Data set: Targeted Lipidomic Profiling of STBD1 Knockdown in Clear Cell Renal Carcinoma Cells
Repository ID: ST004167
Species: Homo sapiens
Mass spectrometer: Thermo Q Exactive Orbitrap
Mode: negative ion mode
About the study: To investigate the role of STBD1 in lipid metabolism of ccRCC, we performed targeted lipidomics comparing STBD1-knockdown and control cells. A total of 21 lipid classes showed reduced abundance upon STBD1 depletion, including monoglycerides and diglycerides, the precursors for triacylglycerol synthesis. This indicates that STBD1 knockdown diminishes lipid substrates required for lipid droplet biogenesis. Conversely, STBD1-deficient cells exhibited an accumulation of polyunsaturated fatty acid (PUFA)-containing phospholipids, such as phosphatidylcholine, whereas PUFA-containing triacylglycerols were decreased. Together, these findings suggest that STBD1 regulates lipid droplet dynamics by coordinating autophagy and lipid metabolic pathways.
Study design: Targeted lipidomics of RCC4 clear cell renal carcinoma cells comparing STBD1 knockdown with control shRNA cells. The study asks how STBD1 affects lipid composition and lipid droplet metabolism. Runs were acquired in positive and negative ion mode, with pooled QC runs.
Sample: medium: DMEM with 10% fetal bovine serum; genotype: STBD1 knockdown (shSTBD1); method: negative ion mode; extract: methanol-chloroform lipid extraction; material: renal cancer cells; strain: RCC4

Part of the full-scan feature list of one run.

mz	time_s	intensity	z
439.9406	71	1.4e4	-
555.2734	73	7.7e4	1
329.8465	73	3.6e4	1
219.8326	73	3.5e4	-
263.7725	73	2.8e4	-
261.7754	73	2.7e4	-
213.8189	73	2.7e4	-
345.8951	73	2.2e4	-
353.2004	73	1.8e4	-
442.8816	73	1.6e4	-
229.8614	73	1.6e4	-
498.2632	74	1.5e5	1
202.8570	74	1.4e5	1
312.8366	74	9.8e4	1
257.0488	74	7.7e4	-
300.7845	74	7.0e4	-
443.8238	74	4.1e4	1
225.7984	74	4.1e4	-
277.1447	74	4.1e4	-
287.9038	74	3.6e4	-
419.8752	74	3.5e4	-
286.0518	74	3.4e4	-
227.7954	74	3.4e4	-
248.9838	74	2.6e4	-
283.7816	74	2.4e4	-
216.8459	74	2.4e4	-
358.8263	74	2.4e4	-
277.8751	74	2.1e4	-
317.2125	74	1.8e4	-
567.8299	74	1.7e4	-
244.9532	74	1.7e4	-
323.8114	74	1.5e4	-
256.1920	74	1.5e4	-
236.8169	74	1.4e4	-
223.7981	74	1.4e4	-
235.8200	74	1.3e4	-
218.8247	74	1.3e4	-
325.1846	76	1.1e5	1
526.2580	76	6.4e4	1
228.8536	76	4.3e4	-
319.8175	76	4.2e4	-
293.8700	76	2.4e4	-
316.6993	76	2.1e4	-
288.9339	76	1.4e4	-
221.8299	76	1.4e4	-
283.2282	76	1.3e4	-
206.9500	77	1.9e4	-
213.8513	77	1.5e4	-
400.9390	79	4.0e4	1
343.2281	79	4.0e4	-
512.2997	79	3.2e4	1
319.2281	79	2.4e4	-
374.8940	79	1.7e4	-
243.9531	81	1.2e5	-
612.3314	81	2.7e4	1
321.8144	82	4.5e4	-
219.8915	82	1.7e4	-
389.2700	82	1.3e4	-
538.3157	84	4.4e4	1
588.3318	84	3.6e4	1
345.2441	84	3.0e4	-
450.2633	84	2.7e4	-
597.3054	84	2.7e4	1
513.9598	84	1.6e4	-
339.2003	86	8.3e4	1
552.2741	86	7.1e4	1
483.2734	86	3.7e4	1
337.2059	86	1.8e4	-
202.9821	86	1.5e4	-
422.3282	86	1.3e4	-
564.3314	87	4.0e4	1
614.3471	87	2.2e4	1
388.2531	87	2.1e4	1
353.9270	87	1.8e4	-
381.2320	87	1.6e4	-
217.9009	87	1.3e4	-
522.2844	87	1.2e4	-
528.2739	89	1.3e5	1
526.2946	89	9.2e4	1
509.2891	90	1.2e5	1
476.2790	90	3.7e4	1
736.1390	92	8.2e4	1
205.8394	92	5.5e4	-
526.3158	92	5.4e4	1
554.2899	92	4.4e4	1
409.2369	92	1.9e4	-
250.1449	92	1.4e4	-
552.3314	94	1.4e4	-
504.2740	94	1.2e4	-
249.1497	95	1.4e4	-
502.2948	97	3.7e4	1
590.3475	97	1.8e4	-
473.2832	100	6.8e4	1
426.0314	105	4.3e4	1
384.0890	105	1.6e4	-
436.0602	107	4.4e4	1
373.2750	107	3.3e4	-
608.3189	107	2.9e4	1
526.8497	107	1.3e4	-
480.3113	108	3.4e4	-
634.3336	108	2.7e4	-
676.3065	108	2.1e4	-
371.9015	108	1.8e4	-
346.8722	108	1.6e4	-
219.8452	110	7.8e4	-
631.3488	110	6.7e4	-
207.8365	110	5.2e4	-
217.8653	110	3.7e4	-
255.8221	110	3.3e4	-
645.3212	110	3.1e4	-
209.8335	110	2.6e4	-
506.3249	110	2.6e4	-
265.8509	110	2.3e4	-
891.3299	110	2.2e4	-
267.8481	110	2.1e4	-
907.3095	110	2.0e4	-
231.9174	110	1.9e4	-
243.1237	110	1.9e4	-
214.1446	110	1.6e4	-
499.3641	110	1.6e4	-
281.2488	110	1.4e4	-
259.8161	110	1.3e4	-
563.3619	111	1.3e5	1
452.2786	111	1.0e5	1
755.3562	111	7.1e4	1
206.9723	111	7.0e4	-
299.0959	111	6.4e4	-
703.3489	111	5.5e4	-
845.3392	111	5.4e4	1
1101.7810	111	5.3e4	1
718.3127	111	4.1e4	1
294.1793	111	3.6e4	-
260.9225	111	3.5e4	-
839.3223	111	3.5e4	-
229.9204	111	3.3e4	-
248.9852	111	3.1e4	-
590.3804	111	2.9e4	-
249.2614	111	2.9e4	-
512.3632	111	2.7e4	-
248.6875	111	2.7e4	-
546.2817	111	2.7e4	-
725.3391	111	2.6e4	-
1169.7694	111	2.5e4	-
741.3043	111	2.4e4	-
767.3240	111	2.4e4	-
913.3287	111	2.3e4	-
571.3780	111	2.3e4	-
594.3412	111	2.2e4	-
789.3080	111	2.2e4	-
257.2123	111	2.0e4	-
260.6121	111	2.0e4	-
383.1898	111	1.8e4	-
713.3091	111	1.7e4	-
723.3182	111	1.6e4	-
617.0405	111	1.5e4	-
270.2158	111	1.5e4	-
227.0923	111	1.5e4	-
260.9155	111	1.5e4	-
229.1081	111	1.4e4	-
471.3332	111	1.4e4	-
761.3369	111	1.4e4	-
599.3206	113	1.2e5	1
687.3683	113	1.0e5	1
777.3534	113	1.0e5	1
699.3366	113	5.4e4	1
390.2687	113	4.7e4	-
221.8423	113	4.6e4	-
786.3011	113	4.3e4	1
640.3721	113	4.1e4	-
823.3435	113	3.7e4	1
328.0986	113	3.3e4	-
625.3608	113	3.1e4	1
288.2928	113	2.9e4	-
657.3522	113	2.9e4	-
693.3480	113	2.8e4	-
743.3033	113	2.5e4	-
922.2746	113	2.3e4	-
355.1585	113	2.0e4	-
811.2910	113	1.8e4	-
835.3127	113	1.7e4	-
343.2495	113	1.6e4	-
771.3362	115	5.2e4	1
721.3211	115	4.9e4	-
256.9552	115	3.8e4	-
680.4152	115	3.7e4	1
854.2876	115	3.5e4	1
632.3529	115	2.3e4	-
687.7737	115	1.9e4	-
615.2962	115	1.8e4	-
484.3320	116	1.6e5	-
553.3260	116	1.4e5	1
543.2970	116	2.8e4	-
1768.7791	116	2.6e4	-
633.3472	116	2.6e4	-
280.1516	116	2.4e4	-
585.2632	116	2.4e4	1
257.8194	116	2.3e4	-
222.7256	116	2.3e4	-
667.3055	116	2.3e4	-
322.8871	116	1.8e4	-
